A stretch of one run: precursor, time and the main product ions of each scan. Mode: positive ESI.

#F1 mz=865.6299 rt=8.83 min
865.6306: 1000
323.2575: 168
309.2766: 149
863.5996: 75
862.5895: 70
283.2711: 54
861.5787: 43
862.6367: 40
257.1721: 38
199.1272: 37

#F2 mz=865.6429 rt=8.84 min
309.2751: 1000
323.2526: 581
863.5839: 292
862.5977: 286
279.2288: 209
311.2858: 197
861.5887: 139
324.2556: 129
325.2630: 128
310.2773: 119

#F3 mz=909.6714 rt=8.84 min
309.2763: 1000
907.6293: 597
323.2563: 448
283.2618: 214
310.2758: 205
905.6364: 176
311.2928: 150
324.2553: 150
213.1411: 135
177.1121: 110

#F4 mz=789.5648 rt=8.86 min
789.5560: 1000
353.3356: 64
309.2737: 62
283.2597: 53
323.2503: 39
787.5261: 36
354.3435: 32
310.2807: 29
157.1206: 27
184.0688: 25

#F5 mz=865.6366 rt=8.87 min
865.6389: 1000
309.2835: 144
863.5836: 75
863.6716: 68
861.5826: 55
323.2558: 55
862.5064: 48
310.2755: 47
283.2682: 45
309.2307: 45

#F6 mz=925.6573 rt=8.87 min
925.6586: 1000
923.6307: 139
309.2618: 117
311.2933: 115
921.6400: 99
921.9743: 96
283.2558: 91
284.2754: 76
312.2951: 76
923.5732: 75

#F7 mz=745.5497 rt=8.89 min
283.2591: 1000
743.5272: 549
742.5153: 539
354.3439: 418
353.3516: 386
309.2833: 332
355.3490: 332
117.0876: 319
323.2495: 277
425.3375: 272

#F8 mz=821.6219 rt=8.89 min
821.6267: 1000
819.5640: 115
311.2982: 115
819.6132: 98
323.2463: 63
309.2932: 60
199.0877: 55
284.2596: 51
161.0741: 51
323.2738: 50

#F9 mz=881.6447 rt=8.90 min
881.6388: 1000
879.5984: 201
309.2730: 199
365.3384: 184
879.6407: 171
215.1304: 135
283.2585: 112
321.2458: 107
878.6267: 105
879.5500: 104

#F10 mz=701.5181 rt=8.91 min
701.5165: 1000
699.5072: 173
698.5123: 116
311.2961: 106
309.2859: 78
199.1348: 76
99.0803: 57
181.1042: 51
337.3185: 49
375.2024: 49

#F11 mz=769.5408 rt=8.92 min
309.2675: 1000
323.2571: 572
767.5546: 507
310.2862: 485
766.5313: 458
309.2959: 409
157.1272: 401
158.1177: 398
766.5772: 364
311.2881: 360

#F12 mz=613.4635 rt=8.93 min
611.4597: 1000
199.1340: 972
311.3042: 625
610.4474: 496
129.1100: 436
283.2805: 371
287.1500: 367
152.1094: 351
261.1306: 339
309.3001: 335

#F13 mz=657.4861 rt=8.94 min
655.4766: 1000
654.4516: 51
339.3053: 50
309.2713: 48
137.1068: 46
313.2710: 46
121.1046: 42
109.1041: 37
559.4730: 37
654.5286: 36

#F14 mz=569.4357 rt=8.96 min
569.4368: 1000
311.2921: 156
199.1263: 105
282.2842: 52
126.0665: 52
283.2573: 52
312.3070: 51
96.0855: 49
567.4023: 43
97.0878: 42

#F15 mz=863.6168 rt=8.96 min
863.6129: 1000
309.2808: 114
321.2459: 89
861.6042: 60
283.2607: 59
229.1507: 50
859.6105: 49
213.1494: 44
861.5322: 36
847.5892: 34

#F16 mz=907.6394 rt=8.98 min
171.1345: 1000
309.2747: 963
907.6406: 470
905.6061: 157
310.2766: 131
283.2600: 108
255.1855: 74
323.2611: 71
172.1398: 70
324.2553: 55

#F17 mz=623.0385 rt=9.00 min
540.0153: 1000
623.0458: 940
539.9782: 705
477.9973: 391
558.0302: 387
557.9912: 329
477.9590: 313
393.9738: 255
476.0077: 235
456.0001: 189

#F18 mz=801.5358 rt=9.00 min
283.2711: 1000
284.2641: 677
309.2858: 623
171.1336: 419
311.3133: 330
799.5592: 245
309.2545: 230
797.5981: 219
311.2775: 206
470.3801: 202

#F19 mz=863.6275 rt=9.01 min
309.2750: 1000
171.1330: 969
310.2772: 217
172.1379: 98
861.5949: 94
215.1650: 85
335.2882: 72
291.2697: 67
353.2929: 51
255.1573: 47

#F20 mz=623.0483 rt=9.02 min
540.0123: 1000
623.0394: 884
477.9954: 400
558.0259: 363
393.9770: 276
475.9997: 238
455.9949: 190
413.9829: 156
415.9788: 151
331.9591: 140

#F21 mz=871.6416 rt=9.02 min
871.6484: 1000
309.2898: 100
172.1379: 97
323.2748: 86
310.2970: 84
869.6356: 65
867.6760: 59
367.3604: 53
283.2733: 51
309.2469: 46

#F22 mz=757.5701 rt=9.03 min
757.5768: 1000
284.2810: 41
171.1226: 35
283.2796: 34
283.2487: 23
171.1501: 23
755.5808: 17
172.1317: 16
323.2322: 15
309.2930: 13

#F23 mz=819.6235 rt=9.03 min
309.2910: 1000
819.6201: 908
171.1447: 836
310.2832: 116
817.6141: 72
172.1474: 61
816.6121: 59
323.2371: 51
153.1385: 30
537.3208: 28

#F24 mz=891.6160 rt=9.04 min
368.3771: 1000
367.3633: 987
367.3360: 971
368.3361: 870
309.2883: 853
284.2556: 427
888.6182: 427
346.9809: 351
889.7031: 347
243.1558: 339

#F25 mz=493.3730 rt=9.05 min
211.1336: 1000
212.1370: 534
354.8300: 362
109.0681: 305
336.8175: 265
233.1515: 255
381.7969: 255
399.8017: 255
271.3233: 240
184.8922: 237

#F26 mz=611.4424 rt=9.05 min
609.4779: 1000
309.2816: 487
135.0840: 423
225.1246: 271
469.3945: 255
327.3332: 248
191.1436: 226
483.3726: 226
303.0193: 223
417.2540: 223

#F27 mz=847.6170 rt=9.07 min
847.6227: 1000
368.3570: 38
367.3559: 28
369.3724: 8
309.2959: 6
309.2664: 6
845.5869: 5

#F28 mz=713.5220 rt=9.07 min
713.5212: 1000
283.2574: 17
171.1382: 16
710.5267: 11
711.4890: 9
285.2599: 8
284.2710: 8
172.1472: 7
569.4258: 7
339.2527: 6

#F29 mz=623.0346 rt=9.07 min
623.0338: 1000
540.0093: 854
477.9926: 338
558.0222: 285
393.9744: 208
475.9968: 189
455.9919: 151
415.9743: 120
541.0118: 119
413.9775: 114

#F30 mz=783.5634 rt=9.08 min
783.5551: 1000
367.3544: 78
309.2771: 30
171.1373: 27
368.3581: 24
310.2799: 22
311.2914: 8
172.1379: 7
781.5415: 5

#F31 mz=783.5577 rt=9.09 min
783.5598: 1000
367.3562: 896
368.3592: 296
133.0863: 78
309.2838: 58
310.2750: 48
171.1348: 46
172.1385: 44
369.3648: 33
177.1141: 27

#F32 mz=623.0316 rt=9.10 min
623.0375: 1000
540.0087: 952
477.9890: 375
558.0208: 317
455.9869: 262
475.9982: 223
393.9746: 203
415.9734: 165
541.0165: 120
331.9521: 115

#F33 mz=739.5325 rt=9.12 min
367.3639: 1000
368.3681: 310
309.2866: 55
393.3841: 44
133.0920: 40
172.1450: 39
310.2850: 37
171.1398: 35
369.3555: 27
369.3792: 25

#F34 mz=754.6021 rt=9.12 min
367.3642: 1000
368.3642: 245
369.3694: 55
133.0894: 55
752.5808: 47
751.5861: 46
754.5981: 35
177.1156: 31
221.1496: 26

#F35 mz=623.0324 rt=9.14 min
540.0054: 1000
623.0322: 963
367.3567: 813
477.9898: 394
558.0181: 322
455.9855: 250
393.9711: 230
475.9932: 222
368.3611: 219
415.9702: 167

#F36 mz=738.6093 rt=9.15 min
393.3736: 1000
367.3563: 640
394.3730: 403
309.2791: 264
368.3648: 130
171.1369: 126
738.6089: 84
375.3669: 77
283.2621: 72
395.3809: 68

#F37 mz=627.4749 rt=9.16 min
627.4693: 1000
625.4548: 109
287.1417: 6

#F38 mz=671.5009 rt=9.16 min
671.5095: 1000
669.4959: 129
669.4131: 13
309.2772: 11
171.1400: 10
368.3651: 7
331.1841: 7

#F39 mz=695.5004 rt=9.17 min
695.5018: 1000
393.3680: 81
367.3536: 75
394.3686: 37
309.2783: 22
368.3615: 20
311.2868: 16
693.5034: 11
171.1382: 9
310.2757: 9

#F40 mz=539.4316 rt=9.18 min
539.4296: 1000
282.2841: 12

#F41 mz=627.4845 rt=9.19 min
627.4874: 1000
625.4669: 458
625.3640: 63
309.2908: 53
542.0291: 40
624.0342: 39
309.2715: 38
287.1422: 24
201.1107: 24
309.2366: 24

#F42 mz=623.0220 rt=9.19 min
540.0050: 1000
477.9891: 401
558.0176: 338
475.9918: 269
393.9692: 219
455.9898: 210
413.9779: 154
415.9735: 153
351.9620: 132
331.9532: 129

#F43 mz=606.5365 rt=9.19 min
393.3791: 1000
367.3599: 938
604.4904: 725
311.2968: 707
603.5217: 707
603.4911: 596
368.3652: 533
367.3240: 520
323.2621: 462
171.1462: 431

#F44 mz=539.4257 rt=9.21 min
539.4279: 1000
282.2781: 141
299.3151: 24
453.7927: 24
356.0671: 22
256.2510: 21
297.1289: 21
283.2863: 20
213.0542: 20
356.8256: 19

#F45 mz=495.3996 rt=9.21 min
495.3984: 1000
493.3864: 196
444.8301: 79
309.8139: 49
150.0266: 47
323.8076: 47
354.7953: 45
226.8791: 44
308.8110: 44
253.0304: 42

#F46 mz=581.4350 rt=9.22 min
581.4347: 1000
282.2671: 123
282.2959: 117
161.1210: 73
310.3094: 71
579.4922: 71
149.1372: 62
283.2730: 61
131.0780: 59
325.2802: 57

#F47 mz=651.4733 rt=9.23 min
651.4719: 1000
649.4623: 258
649.4013: 138
323.2597: 107
97.0645: 67
309.2674: 59
273.2591: 58
368.3535: 56
155.0626: 55
310.2755: 54

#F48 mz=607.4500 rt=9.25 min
309.2697: 1000
605.4574: 905
311.2785: 674
324.2426: 633
605.3875: 556
434.8257: 544
604.4558: 527
283.2537: 503
325.1880: 473
165.0508: 450

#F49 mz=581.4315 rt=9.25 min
581.4312: 1000
579.4426: 68
282.2645: 56
139.1101: 50
119.0797: 48
309.3022: 45
310.2967: 43
283.2775: 39
579.3801: 39
309.2325: 36

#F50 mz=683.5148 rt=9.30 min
282.2752: 1000
264.2800: 737
680.5093: 598
585.4987: 594
339.2983: 556
666.6556: 502
680.4463: 449
283.2384: 434
666.5984: 399
384.3669: 392

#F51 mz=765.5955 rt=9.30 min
765.6017: 1000
311.2829: 25
309.2623: 24
763.4917: 23
573.4245: 23
300.0501: 21
213.1438: 18
365.3516: 18
763.5474: 17
268.9867: 17

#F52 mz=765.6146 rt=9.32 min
283.2529: 1000
763.5858: 760
381.3474: 748
763.5396: 486
284.2515: 481
311.2892: 453
199.1028: 443
601.4845: 443
203.9298: 432
157.1186: 415

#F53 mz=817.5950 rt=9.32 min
817.5876: 1000
309.2761: 52
382.3591: 35
305.2543: 33
381.3677: 32
124.0917: 31
382.3842: 31
133.0825: 27
211.1655: 27
235.1967: 25

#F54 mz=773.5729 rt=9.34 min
773.5742: 1000
382.3515: 30
383.3376: 26
381.3811: 23
771.5413: 22
383.3743: 19
381.3495: 19
608.4985: 15
311.2978: 15
295.2293: 14

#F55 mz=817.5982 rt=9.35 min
817.5926: 1000
309.2682: 230
815.5484: 226
211.1597: 151
478.1646: 99
513.3119: 98
299.2140: 94
281.0438: 86
337.2029: 80
736.5516: 80

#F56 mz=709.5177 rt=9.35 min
381.3789: 1000
707.4866: 933
381.3553: 896
142.9342: 871
382.3346: 549
707.5704: 544
381.2936: 539
587.4683: 529
607.3801: 477
706.4974: 430

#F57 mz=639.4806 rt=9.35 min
639.4726: 1000
310.2917: 80
151.0755: 66
137.1245: 64
637.5150: 64
236.2506: 60
212.1668: 60
179.1446: 58
637.4838: 58
153.0927: 57

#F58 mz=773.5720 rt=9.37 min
771.4667: 1000
211.1717: 782
199.1272: 763
125.0402: 736
603.4896: 700
603.4603: 691
180.1273: 682
255.2294: 682
213.1205: 645
158.9626: 636

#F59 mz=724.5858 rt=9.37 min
381.3635: 1000
382.3618: 402
133.0825: 105
383.3735: 105
109.1016: 101
311.2973: 71
199.1013: 62
685.4185: 62
111.1149: 58
117.0865: 52

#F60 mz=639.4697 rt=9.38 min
310.2900: 1000
327.3343: 533
381.3831: 453
311.2688: 431
382.4098: 427
311.3057: 391
161.0757: 288
309.3117: 285
568.4995: 267
341.2679: 259

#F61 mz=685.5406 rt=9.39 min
589.4615: 1000
383.3666: 631
282.2842: 525
283.2577: 437
588.4719: 383
382.3795: 380
300.2783: 346
587.4611: 332
331.1841: 295
215.1397: 285

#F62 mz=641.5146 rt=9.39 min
639.4516: 1000
310.3031: 98
311.2942: 91
327.3373: 57
327.3141: 56
310.3348: 53
287.1291: 39
309.2983: 36
381.3463: 34
605.4568: 31

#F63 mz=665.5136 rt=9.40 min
381.3611: 1000
382.3749: 479
622.0209: 424
407.3804: 331
662.4776: 258
663.4440: 250
109.1037: 234
117.0621: 218
663.5049: 216
229.1514: 213

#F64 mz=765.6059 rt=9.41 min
765.6122: 1000
283.2647: 28
199.1636: 24
309.2802: 14
284.2458: 13
763.6096: 13
227.1977: 12
763.5504: 12
763.4899: 11
168.0591: 10

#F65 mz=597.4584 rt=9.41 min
595.4604: 1000
310.3170: 410
311.3097: 397
312.3069: 96
243.1106: 84
242.0608: 68
327.3398: 65
329.1444: 64
153.0970: 62
300.3263: 58

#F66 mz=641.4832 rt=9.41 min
641.4887: 1000
310.3053: 159
327.3388: 94
309.3220: 59
311.3026: 54
639.5018: 50
593.5847: 47
134.0937: 38
639.4565: 37
639.4056: 35

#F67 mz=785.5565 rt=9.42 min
283.2531: 1000
199.1657: 650
189.1085: 400
200.1663: 383
312.3074: 350
311.2987: 346
483.3578: 346
781.6193: 342
192.0786: 312
323.2541: 312

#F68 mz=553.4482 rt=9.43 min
553.4481: 1000
184.8844: 89
150.9884: 77
299.2599: 72
217.1000: 61
132.9778: 58
311.3159: 58
193.0899: 55
169.1149: 54
161.9158: 53

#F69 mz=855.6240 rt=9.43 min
147.0478: 1000
303.0112: 958
356.0579: 927
356.0900: 771
361.0207: 760
281.0392: 750
615.4827: 739
299.0637: 718
245.1872: 709
301.1251: 709

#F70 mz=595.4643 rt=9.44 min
310.3073: 1000
311.3092: 234
309.3232: 206
327.3378: 151
328.3412: 70
338.3516: 37
312.3221: 35
282.2627: 25
329.3333: 23
115.1116: 22

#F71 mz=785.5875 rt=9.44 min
199.1661: 1000
311.2782: 745
171.1330: 670
309.2760: 578
312.2899: 544
309.2648: 469
283.2213: 343
218.0666: 322
443.1134: 318
387.1847: 306

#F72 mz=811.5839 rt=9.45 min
811.5921: 1000
199.1670: 84
310.2802: 35
309.2646: 27
283.2534: 23
200.1679: 22
311.2812: 20
138.1385: 16
808.6347: 15
107.9658: 13

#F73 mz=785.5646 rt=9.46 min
785.5644: 1000
309.2724: 182
199.1612: 151
184.8858: 130
255.2248: 113
109.1010: 110
783.6068: 96
232.0048: 95
213.0654: 93
287.8038: 85

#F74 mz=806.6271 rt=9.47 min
199.1617: 1000
309.2681: 771
171.1324: 215
804.5482: 127
310.2678: 117
200.1595: 111
803.5806: 111
200.1817: 101
310.2942: 96
310.3188: 87

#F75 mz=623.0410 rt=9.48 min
540.0074: 1000
623.0406: 756
477.9975: 373
475.9975: 337
393.9677: 324
558.0148: 283
331.9537: 256
475.9489: 217
413.9820: 215
557.9808: 205

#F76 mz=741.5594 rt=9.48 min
741.5634: 1000
311.3138: 61
283.2503: 60
314.2918: 48
339.2239: 47
738.5605: 45
273.1982: 44
199.1581: 43
135.1072: 40
311.2845: 38

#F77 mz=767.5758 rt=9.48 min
765.6044: 1000
199.1674: 191
309.2658: 72
200.1655: 63
310.2699: 56
764.5590: 43
764.5192: 37
410.8122: 36
152.0600: 35
123.9466: 33

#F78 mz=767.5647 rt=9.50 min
767.5682: 1000
765.6212: 154
765.5449: 46
199.1691: 43
309.2799: 26
310.2869: 19
311.2904: 14
763.5727: 12
764.5798: 10
763.5306: 10

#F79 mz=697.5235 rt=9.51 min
697.5239: 1000
309.2690: 26
190.8984: 21
283.2756: 20
311.3000: 20
694.4501: 19
227.1265: 18
124.0837: 17
310.2979: 17
695.4298: 17

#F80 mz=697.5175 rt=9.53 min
311.2936: 1000
264.2538: 758
139.0300: 661
293.9440: 645
117.0802: 637
666.4744: 605
695.5432: 597
275.1668: 581
381.8952: 581
409.1574: 581

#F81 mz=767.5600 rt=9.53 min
767.5582: 1000
765.6126: 289
765.5512: 100
763.5640: 93
312.1816: 91
247.8884: 74
309.2800: 73
107.0936: 71
127.0741: 69
307.2402: 68

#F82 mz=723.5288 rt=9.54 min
199.1615: 1000
721.5189: 844
309.2799: 651
721.6350: 645
310.3000: 596
311.2897: 578
631.6014: 470
259.1110: 452
589.4788: 428
721.5737: 428

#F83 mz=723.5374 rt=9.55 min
721.5854: 1000
311.2961: 359
190.8948: 291
657.4934: 272
310.2711: 263
171.1189: 254
142.9442: 245
720.5784: 245
309.2724: 238
303.2238: 232

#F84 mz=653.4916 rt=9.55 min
309.2914: 1000
551.3487: 524
495.2335: 471
323.2966: 461
651.5182: 439
382.1855: 434
184.8812: 413
133.0848: 355
190.0579: 344
218.0367: 344

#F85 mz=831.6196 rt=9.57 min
831.6207: 1000
396.3959: 50
395.3874: 33
395.4235: 22
311.2995: 14
397.3912: 13
227.2038: 11
309.2862: 11
463.2282: 10
283.2508: 10

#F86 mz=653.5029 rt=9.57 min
233.1823: 1000
319.0993: 869
316.2551: 848
413.2775: 815
163.1541: 793
137.1285: 761
142.9334: 728
282.2829: 728
311.3142: 728
179.1073: 685

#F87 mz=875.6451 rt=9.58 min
235.1334: 1000
396.3728: 990
615.5258: 870
137.1412: 680
142.9239: 650
164.9044: 650
197.0926: 650
259.1644: 620
707.4480: 620
302.8188: 600

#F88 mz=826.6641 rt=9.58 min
395.3877: 1000
396.3925: 255
823.6351: 100
177.1109: 96
397.3956: 89
824.6161: 68
133.0850: 45
393.3698: 37
394.3774: 28
824.6746: 27

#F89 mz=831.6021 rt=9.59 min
396.3943: 1000
395.3794: 383
283.2658: 237
829.5897: 204
212.0233: 202
659.5382: 192
828.5724: 192
164.9237: 181
631.4495: 167
615.4155: 160

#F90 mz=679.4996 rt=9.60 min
677.4810: 1000
185.1217: 797
125.0966: 787
142.9395: 769
323.2666: 769
166.1550: 760
677.5466: 760
305.2368: 713
321.2469: 630
677.3958: 593

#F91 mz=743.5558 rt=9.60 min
396.3966: 1000
396.3618: 637
395.3916: 398
397.3873: 386
395.3449: 303
311.3145: 202

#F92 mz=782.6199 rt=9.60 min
395.3941: 1000
396.4035: 395
396.3690: 352
133.0874: 106
780.6161: 86
779.5400: 73
779.6169: 73
780.5699: 68
397.3807: 59
782.6202: 54

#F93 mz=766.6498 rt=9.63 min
395.3829: 1000
396.3867: 225
764.6063: 112
421.3905: 95
763.5784: 87
177.1070: 83
763.4902: 59
309.2690: 57
700.5274: 56
133.0889: 49

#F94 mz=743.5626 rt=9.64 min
743.5585: 1000
396.3853: 50
375.2003: 44
149.1327: 35
109.0687: 35
164.9229: 35
134.0881: 34
395.3967: 34
133.0853: 31
186.1562: 30

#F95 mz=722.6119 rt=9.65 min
722.6060: 1000
395.3903: 736
396.4008: 190
720.4995: 113
309.2937: 101
284.2524: 96
312.3038: 87
719.5205: 85
107.0826: 74
134.0865: 70

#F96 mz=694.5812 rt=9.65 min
395.3878: 1000
396.3903: 268
692.5482: 82
691.5443: 78
133.0865: 54
193.1612: 41
153.1275: 34
398.3976: 34
309.2742: 33
397.4012: 31

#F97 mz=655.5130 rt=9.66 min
655.5204: 1000
653.4584: 13
319.2219: 12
397.3913: 10
317.0969: 9
653.5034: 8
309.2926: 8
653.3770: 7
320.2216: 7
487.4187: 7

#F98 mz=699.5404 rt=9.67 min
699.5356: 1000
311.2968: 213
309.2782: 197
283.2572: 105
312.2989: 101
696.5385: 78
396.3791: 64
387.2673: 56
277.1364: 56
241.1945: 53

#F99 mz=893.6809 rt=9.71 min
891.6506: 1000
891.5433: 113
177.0977: 60
163.0717: 58
440.2002: 57
381.9706: 56
307.3122: 55
307.2520: 54
733.0041: 53
879.8953: 50

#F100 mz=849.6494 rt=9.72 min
849.6415: 1000
847.6290: 500
309.2741: 41
307.2624: 35
323.2620: 35
283.2627: 31
319.1407: 25
148.0149: 25
205.0592: 23
459.1781: 23

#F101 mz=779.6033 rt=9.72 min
777.5729: 1000
309.2714: 149
283.2689: 123
589.4854: 59
231.0330: 57
483.3495: 55
469.3192: 51
659.4852: 48
329.2433: 47
366.1131: 46

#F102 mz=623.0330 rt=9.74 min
623.0341: 1000
540.0099: 981
477.9904: 361
393.9720: 327
413.9768: 260
455.9881: 256
331.9520: 231
558.0182: 229
541.0071: 216
475.9918: 201

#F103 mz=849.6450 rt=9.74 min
849.6362: 1000
847.6284: 406
311.2874: 52
307.2660: 31
243.1216: 26
309.2713: 26
283.2462: 25
308.2612: 25
569.3989: 25
310.2827: 24

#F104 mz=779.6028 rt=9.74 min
779.5966: 1000
777.5831: 428
283.2659: 51
157.0820: 34
307.2668: 30
775.5528: 24
323.2554: 23
776.5849: 23
216.1253: 23
307.1437: 22

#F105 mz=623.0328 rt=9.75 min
540.0084: 1000
623.0347: 745
477.9914: 442
558.0192: 369
393.9730: 288
475.9917: 270
541.0109: 163
415.9749: 160
455.9870: 155
413.9800: 154

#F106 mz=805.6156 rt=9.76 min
805.6159: 1000
803.6003: 437
309.2815: 45
636.5141: 45
569.3839: 37
635.5276: 37
570.3826: 37
307.2649: 26
197.0781: 24
145.0999: 24

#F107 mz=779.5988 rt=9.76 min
777.5845: 1000
779.5947: 770
311.2905: 50
184.8893: 43
776.5730: 41
310.2812: 34
142.9345: 32
523.3492: 31
101.0588: 25
494.3224: 25

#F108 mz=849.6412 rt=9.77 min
847.6270: 1000
849.6382: 651
162.0529: 30
309.2764: 26
247.9179: 25
310.2796: 24
166.0262: 23
222.7868: 23
228.2040: 23
324.2520: 23

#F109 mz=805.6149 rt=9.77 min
805.6151: 1000
803.5988: 598
309.2794: 34
142.9384: 32
635.5189: 22
636.5192: 20
255.2310: 20
185.1145: 17
118.0838: 16
308.2722: 16

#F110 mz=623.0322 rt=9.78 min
540.0052: 1000
623.0305: 847
558.0158: 383
393.9719: 365
477.9890: 326
475.9956: 245
455.9872: 213
415.9738: 196
331.9523: 171
413.9793: 166

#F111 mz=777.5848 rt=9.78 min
777.5840: 1000
283.2632: 51
775.6305: 32
325.2694: 29
295.0188: 29
323.2516: 26
607.4739: 26
155.0294: 23
284.2593: 21
576.6496: 21

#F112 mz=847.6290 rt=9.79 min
847.6247: 1000
283.2645: 91
309.2725: 62
227.2009: 39
164.9267: 37
107.9688: 24
241.0358: 23
310.2814: 23
190.8982: 22
527.3230: 20

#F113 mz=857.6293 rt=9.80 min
857.6267: 1000
283.2628: 56
228.2017: 47
284.2681: 44
227.2026: 36
853.6637: 24
855.5991: 19
285.2619: 17
193.1936: 16
355.2588: 15

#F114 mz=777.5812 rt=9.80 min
777.5813: 1000
142.9363: 58
309.2737: 49
775.6371: 39
775.5656: 34
283.2629: 29
203.1771: 26
659.5168: 22
183.1402: 22
775.5027: 21

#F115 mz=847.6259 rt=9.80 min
847.6331: 1000
283.2641: 190
227.2050: 124
227.1832: 74
186.0959: 68
843.4889: 68
137.0581: 63
489.0961: 61
189.1034: 59
679.4088: 56

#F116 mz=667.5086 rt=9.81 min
667.5143: 1000
664.5201: 59
178.0326: 46
167.0595: 42
252.2121: 42
373.8633: 42
308.1605: 40
622.0263: 40
158.9471: 38
229.1527: 38

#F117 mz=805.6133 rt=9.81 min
803.6096: 1000
805.6167: 676
142.9423: 59
635.5203: 49
306.8788: 27
329.1574: 25
409.3055: 22
309.2811: 22
484.9698: 22
255.1253: 21

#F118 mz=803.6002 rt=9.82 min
803.5989: 1000
283.2594: 42
142.9383: 40
309.2753: 33
635.5319: 27
164.9203: 26
633.5172: 23
323.2549: 21
587.4941: 17
97.0994: 15

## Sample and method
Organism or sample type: Actinomycetes
Study: T ISH SEVEN STRAIN MODELLING
